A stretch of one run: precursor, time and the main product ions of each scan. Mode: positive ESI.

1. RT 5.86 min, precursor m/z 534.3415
103.072 / 18.77
117.095 / 19.49
161.114 / 15.95
165.098 / 11.57
208.136 / 13.77
224.129 / 12.93
253.978 / 10.42
296.688 / 11.47
392.241 / 11.79
396.858 / 12.83
403.270 / 12.20
531.833 / 14.39
532.348 / 20.54
534.341 / 100.00

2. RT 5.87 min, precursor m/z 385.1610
169.129 / 11.83
225.159 / 13.77
241.150 / 10.51
243.170 / 12.66
261.179 / 21.94
269.188 / 20.62
287.188 / 55.22
296.303 / 20.51
305.205 / 34.18
327.180 / 10.71
349.133 / 15.61
367.145 / 100.00
368.153 / 12.85
385.157 / 96.53

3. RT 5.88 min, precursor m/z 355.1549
148.057 / 12.79
159.012 / 12.62
189.109 / 11.09
207.067 / 19.80
224.205 / 13.82
230.925 / 9.73
296.303 / 36.52
300.031 / 18.77
331.180 / 13.13
331.302 / 17.75
336.194 / 11.77
351.187 / 10.41
353.100 / 12.79
355.152 / 100.00

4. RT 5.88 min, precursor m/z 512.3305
117.093 / 15.10
131.106 / 13.75
147.106 / 10.65
195.793 / 14.23
216.128 / 9.10
250.912 / 12.19
267.727 / 10.46
377.154 / 10.36
383.203 / 11.71
452.853 / 13.35
507.456 / 11.52
507.502 / 29.61
508.489 / 10.65
512.332 / 100.00

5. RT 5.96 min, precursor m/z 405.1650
193.947 / 8.47
254.906 / 8.37
332.952 / 9.38
351.128 / 15.12
357.858 / 11.79
358.172 / 8.77
364.222 / 14.11
368.885 / 11.19
369.139 / 20.06
387.155 / 24.10
388.159 / 8.67
393.355 / 11.19
403.276 / 8.47
405.162 / 100.00

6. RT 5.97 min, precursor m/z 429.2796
173.986 / 8.38
218.053 / 10.52
310.920 / 8.94
327.202 / 7.04
330.381 / 7.59
369.143 / 10.60
386.201 / 7.82
387.150 / 18.10
396.009 / 8.54
405.159 / 26.25
410.979 / 7.20
411.264 / 29.88
427.362 / 15.17
429.276 / 100.00

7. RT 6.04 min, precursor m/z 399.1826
130.998 / 5.65
162.994 / 4.07
167.054 / 4.35
225.136 / 4.30
255.119 / 4.07
283.265 / 86.96
296.293 / 5.23
338.887 / 4.95
341.236 / 4.30
349.234 / 5.23
365.181 / 4.81
369.219 / 4.49
397.289 / 4.30
399.178 / 100.00

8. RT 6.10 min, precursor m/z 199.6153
94.074 / 57.23
112.029 / 65.14
121.104 / 100.00
149.015 / 67.09
188.101 / 62.50

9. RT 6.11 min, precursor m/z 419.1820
173.113 / 10.20
173.132 / 8.89
286.116 / 9.30
293.866 / 11.11
327.168 / 10.91
329.885 / 13.84
341.266 / 100.00
365.138 / 13.54
367.153 / 11.32
381.170 / 12.12
383.154 / 14.65
385.158 / 11.61
401.165 / 19.19
419.179 / 76.95

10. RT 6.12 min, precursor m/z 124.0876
88.997 / 21.00
100.991 / 18.24
104.044 / 4.97
124.086 / 100.00

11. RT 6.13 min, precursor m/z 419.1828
239.122 / 5.40
257.180 / 4.23
323.403 / 4.32
341.267 / 61.18
342.260 / 4.93
366.150 / 4.28
377.874 / 6.01
383.180 / 7.70
390.881 / 5.03
395.197 / 4.70
398.164 / 4.93
401.161 / 12.21
417.255 / 6.81
419.179 / 100.00

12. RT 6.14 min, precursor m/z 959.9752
251.014 / 26.10
265.154 / 22.72
301.215 / 27.15
303.230 / 34.72
314.122 / 21.41
339.155 / 25.59
399.227 / 22.19
444.281 / 27.69
487.890 / 22.72
725.097 / 21.41
803.186 / 26.64
898.991 / 22.72
941.284 / 29.49
959.962 / 100.00

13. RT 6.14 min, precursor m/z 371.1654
97.014 / 7.65
147.071 / 6.47
159.126 / 7.48
172.950 / 6.56
190.952 / 12.02
268.861 / 8.83
309.307 / 5.46
329.194 / 4.87
337.205 / 6.64
351.165 / 5.13
359.072 / 8.15
369.160 / 11.35
369.188 / 4.87
371.162 / 100.00

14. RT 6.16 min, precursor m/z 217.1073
180.932 / 10.13
207.133 / 10.00
213.013 / 13.59
217.110 / 100.00

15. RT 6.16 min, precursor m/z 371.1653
106.085 / 5.73
136.920 / 7.93
175.003 / 6.44
190.946 / 5.73
192.950 / 7.93
208.957 / 5.81
271.173 / 8.09
300.911 / 6.20
346.207 / 7.54
351.147 / 6.04
352.007 / 8.24
369.164 / 20.02
369.315 / 6.67
371.165 / 100.00

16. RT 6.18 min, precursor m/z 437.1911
243.162 / 4.28
341.266 / 4.65
349.228 / 3.82
357.237 / 3.41
365.145 / 9.41
371.153 / 3.70
375.239 / 6.63
376.244 / 5.60
383.158 / 5.65
401.166 / 5.60
419.177 / 60.69
420.177 / 12.34
421.178 / 5.57
437.188 / 100.00

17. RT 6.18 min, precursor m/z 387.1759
99.122 / 9.81
136.921 / 12.52
190.953 / 15.84
205.988 / 7.97
271.199 / 14.98
277.011 / 7.88
284.168 / 10.68
294.925 / 7.71
333.147 / 12.52
351.150 / 20.67
369.161 / 100.00
370.168 / 18.13
371.161 / 24.95
387.180 / 38.45

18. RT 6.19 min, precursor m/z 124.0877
85.001 / 100.00
97.029 / 25.93
105.005 / 54.05
124.085 / 71.09

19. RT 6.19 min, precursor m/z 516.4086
217.070 / 53.76
227.201 / 100.00
263.708 / 53.32
303.121 / 45.29
309.185 / 49.05
349.235 / 50.93
418.875 / 44.34
435.767 / 45.75
436.719 / 46.22
445.279 / 43.87
484.339 / 45.29
496.372 / 41.99
507.497 / 52.34
516.404 / 48.12

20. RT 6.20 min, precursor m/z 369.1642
136.922 / 13.20
154.937 / 17.63
172.943 / 14.38
190.953 / 50.44
221.026 / 7.87
238.964 / 9.41
261.168 / 7.68
277.097 / 9.13
299.092 / 8.14
309.278 / 7.59
338.369 / 9.58
349.179 / 10.76
367.305 / 18.90
369.164 / 100.00

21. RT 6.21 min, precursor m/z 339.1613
142.942 / 100.00
143.126 / 4.57
191.103 / 12.80
225.032 / 17.07
247.249 / 23.48
312.877 / 30.20
314.138 / 13.41
321.167 / 14.33
336.931 / 7.62
337.249 / 7.01

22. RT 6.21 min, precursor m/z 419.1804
109.098 / 17.26
151.072 / 16.75
277.003 / 31.45
279.187 / 13.67
341.267 / 29.57
360.843 / 12.48
366.150 / 11.11
383.149 / 12.82
383.188 / 21.70
386.214 / 13.16
387.179 / 11.62
401.167 / 46.48
417.257 / 13.16
419.181 / 100.00

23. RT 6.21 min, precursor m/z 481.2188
87.046 / 40.17
166.091 / 67.59
191.126 / 41.11
227.200 / 58.44
243.161 / 66.69
251.079 / 42.01
261.172 / 66.24
305.196 / 46.10
331.220 / 68.94
349.229 / 47.49
375.237 / 45.20
401.255 / 63.02
419.263 / 100.00
478.035 / 41.11

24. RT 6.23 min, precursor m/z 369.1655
136.921 / 8.56
143.097 / 8.65
154.936 / 29.79
172.943 / 11.60
190.954 / 25.37
208.956 / 12.19
213.968 / 9.74
271.177 / 9.24
283.266 / 21.92
298.078 / 9.54
333.141 / 24.98
351.148 / 15.73
367.353 / 9.14
369.163 / 100.00

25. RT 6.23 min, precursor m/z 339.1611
142.939 / 15.44
208.205 / 6.72
211.149 / 10.82
249.183 / 8.40
250.856 / 7.78
277.098 / 3.78
294.850 / 10.61
337.234 / 8.61
339.158 / 100.00

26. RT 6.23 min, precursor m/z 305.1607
156.018 / 8.17
156.997 / 9.42
212.223 / 7.92
265.216 / 8.54
286.281 / 6.78
305.157 / 100.00

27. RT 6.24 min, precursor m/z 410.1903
89.058 / 19.73
190.959 / 34.47
213.929 / 15.20
240.111 / 19.27
247.906 / 19.51
279.168 / 17.92
302.856 / 17.69
351.151 / 22.45
369.164 / 100.00
374.193 / 17.24
385.797 / 23.80
387.178 / 36.06
405.186 / 29.03
410.190 / 61.67

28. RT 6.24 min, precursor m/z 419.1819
190.954 / 40.65
222.972 / 20.00
227.200 / 21.09
251.078 / 16.48
285.145 / 24.83
295.019 / 16.70
296.962 / 17.36
317.160 / 16.92
359.181 / 18.24
365.144 / 37.79
383.154 / 18.02
401.171 / 100.00
403.169 / 20.43
419.182 / 78.47

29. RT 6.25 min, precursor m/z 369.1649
85.103 / 6.45
136.920 / 10.39
154.930 / 11.46
190.952 / 12.02
208.966 / 7.51
208.984 / 5.39
269.177 / 5.01
322.130 / 5.20
331.219 / 5.20
331.280 / 6.32
342.093 / 6.76
351.149 / 6.57
367.306 / 9.52
369.165 / 100.00

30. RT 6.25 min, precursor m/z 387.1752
129.061 / 11.69
136.926 / 10.16
172.943 / 12.08
190.953 / 22.81
208.964 / 9.01
254.187 / 9.30
271.161 / 8.15
272.835 / 9.97
333.137 / 17.36
368.893 / 10.74
369.164 / 93.46
370.177 / 16.69
385.380 / 9.11
387.174 / 100.00

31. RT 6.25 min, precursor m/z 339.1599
142.942 / 7.60
143.109 / 2.36
173.015 / 8.12
183.024 / 7.71
199.172 / 3.80
239.132 / 5.65
241.172 / 13.37
291.276 / 8.12
297.068 / 8.53
298.167 / 5.76
315.911 / 3.91
330.680 / 2.88
336.904 / 4.32
339.159 / 100.00

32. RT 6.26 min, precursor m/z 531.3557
133.085 / 10.89
157.120 / 9.20
163.148 / 8.27
170.081 / 12.83
235.093 / 9.45
255.232 / 19.15
309.282 / 13.76
315.345 / 10.04
347.183 / 10.55
351.361 / 8.27
433.368 / 8.61
450.751 / 11.82
513.770 / 9.20
531.353 / 100.00

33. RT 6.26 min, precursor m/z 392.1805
80.992 / 18.74
136.917 / 16.85
190.952 / 15.78
196.967 / 23.79
225.157 / 15.58
242.898 / 27.78
264.940 / 16.00
289.203 / 18.10
292.060 / 14.94
301.121 / 19.79
336.178 / 14.73
366.670 / 18.95
369.163 / 100.00
372.788 / 18.10

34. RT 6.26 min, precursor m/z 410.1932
133.097 / 30.08
156.992 / 35.72
165.084 / 33.08
190.946 / 45.87
252.869 / 31.20
307.215 / 32.71
364.858 / 30.83
369.157 / 74.80
369.190 / 28.20
371.140 / 33.08
387.186 / 100.00
391.167 / 31.20
395.215 / 37.60
399.851 / 37.96

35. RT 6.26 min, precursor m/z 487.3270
89.059 / 49.32
93.068 / 18.79
103.074 / 19.96
133.084 / 43.63
149.058 / 27.39
199.131 / 22.31
233.073 / 28.37
274.188 / 19.76
299.042 / 21.92
305.356 / 20.15
401.199 / 19.37
407.349 / 50.29
408.352 / 22.31
487.329 / 100.00

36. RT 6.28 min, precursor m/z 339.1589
91.056 / 15.25
196.081 / 13.45
224.972 / 15.03
248.937 / 13.90
261.161 / 27.34
273.113 / 14.36
304.862 / 21.52
319.187 / 15.92
327.134 / 34.30
328.921 / 17.04
329.167 / 21.52
337.111 / 23.10
337.243 / 22.19
339.157 / 100.00

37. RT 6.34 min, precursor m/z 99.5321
79.516 / 26.78
88.021 / 19.36
95.427 / 23.65
97.028 / 46.39
99.531 / 100.00

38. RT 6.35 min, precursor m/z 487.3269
162.117 / 6.68
178.989 / 5.59
214.942 / 7.64
227.009 / 5.84
230.116 / 6.68
247.195 / 7.77
250.115 / 6.36
333.819 / 5.52
365.395 / 5.78
407.329 / 11.24
443.172 / 6.29
467.126 / 5.72
485.304 / 6.87
487.324 / 100.00

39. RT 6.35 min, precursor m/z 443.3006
173.107 / 6.14
177.122 / 6.14
253.918 / 7.26
283.262 / 17.91
291.987 / 6.52
309.280 / 8.69
311.287 / 6.59
396.927 / 10.11
401.166 / 12.21
419.161 / 7.94
419.186 / 10.49
424.182 / 11.99
439.183 / 8.31
443.298 / 100.00

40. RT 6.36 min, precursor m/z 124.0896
124.036 / 10.39
124.087 / 100.00

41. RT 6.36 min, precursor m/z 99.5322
88.023 / 100.00
90.527 / 48.22
97.032 / 26.00

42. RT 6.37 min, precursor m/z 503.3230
133.087 / 29.59
160.055 / 11.11
177.118 / 13.81
243.156 / 18.75
265.254 / 12.33
290.903 / 10.16
351.204 / 37.33
351.700 / 22.40
359.181 / 29.69
393.205 / 10.07
432.239 / 10.16
501.290 / 9.55
501.341 / 17.97
503.321 / 100.00

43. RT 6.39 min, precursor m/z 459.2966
221.135 / 62.22
227.105 / 53.68
264.132 / 65.86
290.162 / 59.75
307.168 / 96.95
311.126 / 54.27
313.208 / 65.23
315.160 / 84.73
315.660 / 100.00
316.165 / 78.03
321.114 / 60.38
346.887 / 72.55
401.367 / 59.16
440.355 / 63.43

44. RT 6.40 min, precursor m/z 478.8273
89.061 / 30.71
174.084 / 39.94
286.275 / 33.45
291.160 / 28.32
295.864 / 37.21
309.285 / 58.69
315.149 / 43.33
322.178 / 31.74
337.185 / 100.00
349.348 / 34.47
401.246 / 28.66
422.183 / 28.32
431.758 / 37.55
432.855 / 29.00

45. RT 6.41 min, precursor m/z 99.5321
79.018 / 100.00
80.014 / 30.35
88.025 / 89.31
97.029 / 30.93

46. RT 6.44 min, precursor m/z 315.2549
108.091 / 30.57
111.084 / 27.22
123.118 / 36.94
125.130 / 23.06
139.111 / 26.95
149.136 / 26.66
188.967 / 23.33
205.167 / 19.45
205.195 / 48.61
223.205 / 40.55
277.866 / 22.22
297.241 / 100.00
298.250 / 25.27
313.217 / 43.90

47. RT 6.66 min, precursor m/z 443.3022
83.070 / 6.08
182.156 / 4.00
205.052 / 5.32
258.224 / 4.76
268.169 / 4.47
309.276 / 4.29
337.103 / 4.33
366.308 / 4.57
383.225 / 5.28
385.180 / 5.37
385.303 / 5.56
425.838 / 4.00
440.369 / 4.52
443.299 / 100.00

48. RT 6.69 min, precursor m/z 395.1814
179.076 / 11.97
265.875 / 13.43
269.174 / 16.54
271.192 / 12.49
287.192 / 25.81
289.202 / 13.32
290.207 / 10.93
297.207 / 16.75
315.219 / 33.08
333.234 / 21.85
349.984 / 11.76
377.162 / 11.76
393.206 / 9.36
395.178 / 100.00

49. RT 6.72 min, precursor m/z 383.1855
142.933 / 10.53
202.108 / 17.24
246.230 / 8.62
303.115 / 11.35
303.231 / 10.53
308.167 / 9.58
324.220 / 9.30
341.281 / 9.58
354.200 / 10.81
367.201 / 6.84
373.226 / 10.81
375.218 / 9.99
383.187 / 100.00

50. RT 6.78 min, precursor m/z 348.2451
97.064 / 28.34
111.078 / 35.01
115.081 / 34.72
130.079 / 26.95
219.208 / 28.88
223.050 / 44.43
230.131 / 31.10
237.222 / 78.61
238.122 / 33.89
293.179 / 28.61
311.184 / 52.49
329.196 / 49.17
331.307 / 27.22
348.241 / 100.00

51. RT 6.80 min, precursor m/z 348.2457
151.099 / 45.70
274.892 / 69.29
298.066 / 100.00
311.187 / 54.98
322.885 / 70.70
326.893 / 33.57
329.206 / 35.72
329.275 / 50.00
331.271 / 37.13
333.248 / 46.44

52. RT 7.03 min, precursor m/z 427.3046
99.117 / 8.40
110.095 / 8.02
142.938 / 12.99
145.016 / 9.27
151.103 / 18.63
153.104 / 9.55
195.074 / 8.98
210.142 / 7.54
235.163 / 7.45
347.316 / 35.16
372.193 / 9.36
411.351 / 7.35
425.306 / 12.99
427.305 / 100.00

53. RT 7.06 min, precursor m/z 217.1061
101.007 / 17.40
130.997 / 22.61
151.943 / 14.21
174.975 / 15.36
192.983 / 27.83
193.966 / 14.49
217.107 / 100.00

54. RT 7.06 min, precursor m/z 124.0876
123.060 / 12.00
123.095 / 28.27
124.088 / 100.00
124.199 / 2.07

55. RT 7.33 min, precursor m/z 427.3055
188.114 / 16.59
263.760 / 25.95
271.205 / 25.49
277.345 / 29.08
288.919 / 24.52
293.181 / 16.59
327.072 / 17.31
335.118 / 26.20
361.852 / 19.47
368.292 / 15.87
403.194 / 15.87
403.989 / 20.43
410.394 / 15.38
427.308 / 100.00

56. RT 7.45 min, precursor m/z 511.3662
121.039 / 4.96
130.084 / 6.13
161.110 / 4.72
176.968 / 4.96
269.902 / 4.67
297.279 / 9.88
309.275 / 6.32
311.294 / 4.96
340.164 / 5.11
451.505 / 4.62
493.422 / 6.62
508.338 / 5.64
508.608 / 4.77
511.360 / 100.00

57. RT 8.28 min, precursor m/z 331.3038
81.001 / 20.84
93.034 / 18.74
95.016 / 36.06
97.012 / 17.57
106.054 / 21.08
117.075 / 20.84
133.080 / 21.55
181.921 / 30.44
295.121 / 13.82
313.345 / 15.22
314.295 / 21.08
329.196 / 13.35
329.237 / 15.69
331.307 / 100.00

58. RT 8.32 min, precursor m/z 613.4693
263.242 / 1.74
268.972 / 1.32
283.169 / 1.68
375.206 / 1.36
446.131 / 1.58
477.902 / 1.24
520.924 / 1.56
555.600 / 1.52
579.753 / 1.38
595.562 / 1.68
611.402 / 4.15
611.480 / 1.36
611.531 / 1.38
613.462 / 100.00

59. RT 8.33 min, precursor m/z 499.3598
89.063 / 63.82
133.090 / 28.96
177.112 / 100.00
183.210 / 26.46
188.110 / 46.83
200.097 / 23.75
221.140 / 28.96
284.807 / 22.17
305.158 / 25.78
327.201 / 25.78
373.210 / 41.19
373.714 / 39.60
426.417 / 23.07
497.353 / 27.37

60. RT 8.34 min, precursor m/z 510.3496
85.106 / 3.95
89.061 / 6.85
127.157 / 3.72
210.118 / 3.57
221.112 / 3.61
292.234 / 3.50
298.172 / 4.17
340.328 / 3.35
372.981 / 3.50
379.230 / 3.35
421.247 / 3.46
500.354 / 7.41
507.883 / 3.42
510.348 / 100.00

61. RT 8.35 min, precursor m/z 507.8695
89.053 / 34.91
123.115 / 41.04
153.048 / 40.09
177.120 / 40.09
178.113 / 43.87
188.102 / 50.00
210.117 / 59.42
276.150 / 43.41
282.279 / 100.00
316.805 / 38.21
399.324 / 45.75
402.745 / 33.01
497.397 / 51.42
506.347 / 56.59

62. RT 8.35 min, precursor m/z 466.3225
89.061 / 7.56
111.119 / 4.96
113.134 / 7.09
133.092 / 6.38
177.112 / 6.85
178.932 / 5.20
210.120 / 6.68
217.106 / 8.03
222.143 / 7.56
232.139 / 6.56
329.193 / 5.73
358.857 / 6.20
464.339 / 5.08
466.320 / 100.00

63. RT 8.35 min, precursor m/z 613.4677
115.967 / 21.91
117.089 / 15.10
125.135 / 23.02
174.091 / 16.21
271.207 / 22.09
280.271 / 14.73
302.248 / 14.73
383.760 / 15.83
431.374 / 14.37
488.810 / 17.13
593.041 / 18.04
596.526 / 24.12
611.447 / 35.18
613.468 / 100.00

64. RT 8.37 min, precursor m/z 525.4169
140.140 / 3.26
162.062 / 3.06
163.991 / 3.50
190.902 / 3.14
239.151 / 2.93
442.426 / 2.93
482.763 / 3.71
491.484 / 3.63
508.490 / 6.07
521.649 / 4.61
523.369 / 12.10
523.841 / 5.38
523.866 / 6.27
525.415 / 100.00

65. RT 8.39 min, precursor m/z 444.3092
89.064 / 100.00
141.163 / 34.99
177.088 / 42.00
188.102 / 69.00
195.096 / 37.99
273.189 / 73.50
289.357 / 50.00
307.168 / 52.51
307.182 / 55.51
330.857 / 46.47
342.783 / 45.99
433.332 / 98.50
438.235 / 37.99
441.790 / 50.00

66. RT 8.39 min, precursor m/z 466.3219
133.089 / 45.98
162.907 / 24.00
184.888 / 29.99
195.084 / 33.99
227.099 / 38.79
294.949 / 31.98
325.780 / 23.59
329.225 / 40.41
342.816 / 23.20
359.828 / 28.00
393.208 / 23.20
437.248 / 31.98
463.849 / 43.59
466.319 / 100.00

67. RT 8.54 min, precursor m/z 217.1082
165.146 / 6.26
175.089 / 10.64
217.106 / 100.00

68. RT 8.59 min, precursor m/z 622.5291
134.091 / 23.94
166.017 / 35.47
177.112 / 85.47
265.260 / 34.61
328.209 / 41.46
339.321 / 31.22
393.213 / 29.06
393.964 / 24.79
420.765 / 29.92
499.353 / 26.08
605.497 / 44.89
605.529 / 47.02
619.427 / 25.22
622.524 / 100.00

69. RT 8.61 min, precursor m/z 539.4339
201.112 / 3.44
215.066 / 3.90
225.048 / 3.95
282.278 / 5.58
282.309 / 4.69
283.183 / 3.07
299.309 / 2.79
332.203 / 6.27
372.973 / 2.65
379.287 / 3.44
385.259 / 2.69
399.256 / 4.74
521.403 / 2.74
539.428 / 100.00

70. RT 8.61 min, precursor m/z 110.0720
92.947 / 19.67
99.504 / 21.85
100.509 / 27.42
110.073 / 100.00

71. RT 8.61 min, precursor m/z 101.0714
101.071 / 100.00

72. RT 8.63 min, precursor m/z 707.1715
89.062 / 48.97
99.079 / 42.85
133.083 / 46.44
173.153 / 59.18
285.006 / 43.36
286.207 / 47.46
309.282 / 57.13
475.351 / 52.05
539.411 / 44.90
704.523 / 47.46
705.484 / 98.49
705.581 / 63.77
705.639 / 51.03
707.163 / 100.00

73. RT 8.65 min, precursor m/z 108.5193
108.060 / 100.00

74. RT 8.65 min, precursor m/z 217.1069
143.014 / 11.64
217.106 / 100.00

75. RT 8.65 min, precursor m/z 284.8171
155.173 / 28.14
202.860 / 100.00
220.885 / 13.33
233.896 / 38.52
240.919 / 42.23
242.138 / 62.23
246.905 / 28.14
261.898 / 61.48
262.889 / 57.03
280.105 / 15.56
283.102 / 50.35
283.265 / 16.30

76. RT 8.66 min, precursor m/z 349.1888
225.844 / 10.33
284.815 / 13.16
305.080 / 6.58
306.894 / 8.33
313.221 / 11.41
332.832 / 10.06
333.176 / 11.00
347.181 / 9.53
349.186 / 100.00

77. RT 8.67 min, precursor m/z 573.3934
181.083 / 13.32
192.001 / 14.64
240.144 / 14.44
256.917 / 14.26
267.266 / 11.25
402.728 / 11.07
479.901 / 14.82
510.889 / 18.76
530.913 / 11.25
570.440 / 21.20
571.322 / 15.76
571.442 / 33.96
571.834 / 12.95
573.390 / 100.00

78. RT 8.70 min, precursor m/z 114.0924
114.034 / 20.42
114.091 / 100.00
114.121 / 3.03

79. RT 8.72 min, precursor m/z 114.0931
113.070 / 10.59
114.091 / 100.00

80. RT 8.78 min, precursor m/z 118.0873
118.086 / 100.00

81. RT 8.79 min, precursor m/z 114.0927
114.092 / 100.00
114.283 / 5.57

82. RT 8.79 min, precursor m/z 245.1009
113.074 / 11.40
185.068 / 10.53
189.132 / 25.81
226.181 / 21.51
245.099 / 100.00

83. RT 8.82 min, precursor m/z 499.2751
162.994 / 7.04
163.918 / 12.01
203.190 / 6.87
235.091 / 6.96
251.041 / 7.77
253.213 / 6.32
265.249 / 7.59
284.823 / 8.67
284.863 / 6.96
302.833 / 8.85
333.007 / 8.58
382.937 / 8.04
429.724 / 6.96
499.277 / 100.00

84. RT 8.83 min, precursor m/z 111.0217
100.015 / 100.00

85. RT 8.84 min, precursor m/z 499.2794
89.057 / 11.47
160.973 / 12.45
167.043 / 8.30
190.907 / 16.11
208.915 / 8.30
208.976 / 11.96
268.078 / 11.35
284.813 / 31.98
302.142 / 9.40
303.835 / 13.92
328.113 / 11.23
400.817 / 9.64
479.476 / 8.42
499.274 / 100.00

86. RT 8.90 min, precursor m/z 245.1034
117.984 / 100.00
153.089 / 62.27
158.968 / 93.84
182.961 / 11.40
226.220 / 85.06

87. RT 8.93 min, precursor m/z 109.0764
93.044 / 20.61
109.078 / 100.00

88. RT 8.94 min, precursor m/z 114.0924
113.068 / 14.43
114.093 / 100.00

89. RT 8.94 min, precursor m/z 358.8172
190.903 / 100.00
192.040 / 23.33
217.188 / 7.08
256.055 / 38.74
258.949 / 14.16
297.214 / 17.49
310.253 / 30.40

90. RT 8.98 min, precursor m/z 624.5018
96.079 / 5.40
189.164 / 6.21
308.230 / 7.72
309.229 / 6.04
338.231 / 6.15
368.136 / 5.11
402.336 / 8.65
403.337 / 6.96
459.367 / 4.64
577.481 / 4.99
588.432 / 5.34
621.425 / 5.80
622.024 / 7.54
624.499 / 100.00

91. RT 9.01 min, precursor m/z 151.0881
112.072 / 28.47
133.068 / 17.55
151.089 / 100.00

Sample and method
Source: Homo sapiens
MS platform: maXis
Study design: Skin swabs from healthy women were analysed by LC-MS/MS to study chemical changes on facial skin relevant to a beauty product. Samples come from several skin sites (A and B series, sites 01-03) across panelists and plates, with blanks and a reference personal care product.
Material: facial skin swab
Extract: ethanol-water 1:1
Clinical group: healthy
Method: C18 reverse phase, ESI positive, maXis
Dataset: Shiseido skin samples
